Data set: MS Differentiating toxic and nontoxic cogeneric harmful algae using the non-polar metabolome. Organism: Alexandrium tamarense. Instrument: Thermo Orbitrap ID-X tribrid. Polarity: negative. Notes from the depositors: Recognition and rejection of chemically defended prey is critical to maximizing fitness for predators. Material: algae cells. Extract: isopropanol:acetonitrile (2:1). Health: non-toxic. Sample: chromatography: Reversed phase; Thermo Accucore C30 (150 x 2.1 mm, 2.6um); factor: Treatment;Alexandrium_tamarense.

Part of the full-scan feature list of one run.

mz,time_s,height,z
862.596,167,1.3e5,-
837.460,167,1.2e5,-
866.470,168,2.4e5,1
457.402,168,2.2e5,-
737.464,168,2.0e5,1
835.467,168,1.6e5,-
839.459,168,1.5e5,-
1141.618,168,1.5e5,1
1568.907,168,1.4e5,-
341.004,168,8.8e4,-
908.480,168,8.6e4,-
911.458,168,7.4e4,-
666.495,169,3.8e5,1
924.585,169,2.7e5,1
947.577,169,1.9e5,-
858.574,169,1.6e5,-
1013.548,169,1.4e5,-
345.104,169,9.8e4,-
355.019,169,9.5e4,-
855.595,169,3.9e5,1
721.469,169,2.3e5,-
850.548,169,2.2e5,-
913.585,169,1.6e5,1
299.099,169,1.6e5,-
800.533,169,1.4e5,-
293.176,169,1.3e5,-
847.521,169,1.2e5,-
1262.913,169,1.1e5,-
405.017,169,1.0e5,-
259.002,169,8.0e4,-
1771.036,170,4.6e5,-
967.665,170,1.8e5,-
869.468,170,1.8e5,-
683.474,170,1.4e5,-
831.526,170,8.4e4,-
1269.769,170,1.5e5,1
881.575,170,1.1e5,-
664.479,170,1.0e5,-
931.689,171,3.0e5,-
926.466,171,2.1e5,-
932.692,171,3.0e5,-
826.375,171,1.5e5,-
203.497,171,1.4e5,-
957.556,172,4.0e5,1
723.436,172,3.3e5,1
767.460,172,1.9e5,-
800.883,172,1.8e5,-
641.417,172,1.5e5,-
1569.960,172,1.4e5,1
1117.542,172,1.2e5,-
958.548,172,9.0e4,-
1535.955,172,4.3e5,1
820.124,172,3.5e5,-
806.916,172,3.5e5,-
727.454,172,3.0e5,-
788.486,172,2.5e5,-
590.446,172,2.3e5,1
1571.934,172,2.0e5,1
807.908,172,1.7e5,-
1851.196,172,1.6e5,-
1649.950,172,1.4e5,-
946.484,172,9.2e4,-
762.517,173,2.3e5,-
1916.122,173,1.8e5,1
821.138,173,1.8e5,-
913.474,173,1.7e5,-
275.202,173,1.7e5,-
911.586,173,1.3e5,-
963.471,173,1.2e5,-
957.559,174,4.5e5,1
739.479,174,3.2e5,1
868.486,174,3.0e5,1
1566.968,174,8.9e4,-
925.463,174,2.8e5,-
761.488,174,2.4e5,-
665.381,174,2.1e5,-
443.248,174,2.0e5,-
839.564,174,1.8e5,-
663.365,174,1.5e5,-
945.480,174,1.3e5,-
682.490,174,1.1e5,-
844.511,174,1.0e5,-
861.480,174,1.0e5,-
950.601,175,4.3e5,1
723.484,175,3.1e5,-
803.198,175,2.4e5,1
1037.240,175,1.8e5,-
833.484,175,1.6e5,-
1262.913,175,1.1e5,-
725.440,175,1.1e5,-
721.468,175,7.8e4,-
639.448,175,2.1e5,-
218.989,175,8.0e4,-
889.536,176,3.0e5,-
679.396,176,2.5e5,-
669.437,176,1.6e5,-
601.386,176,1.4e5,-
1000.540,176,9.2e4,-
967.509,176,7.7e4,-
999.537,176,7.2e4,-
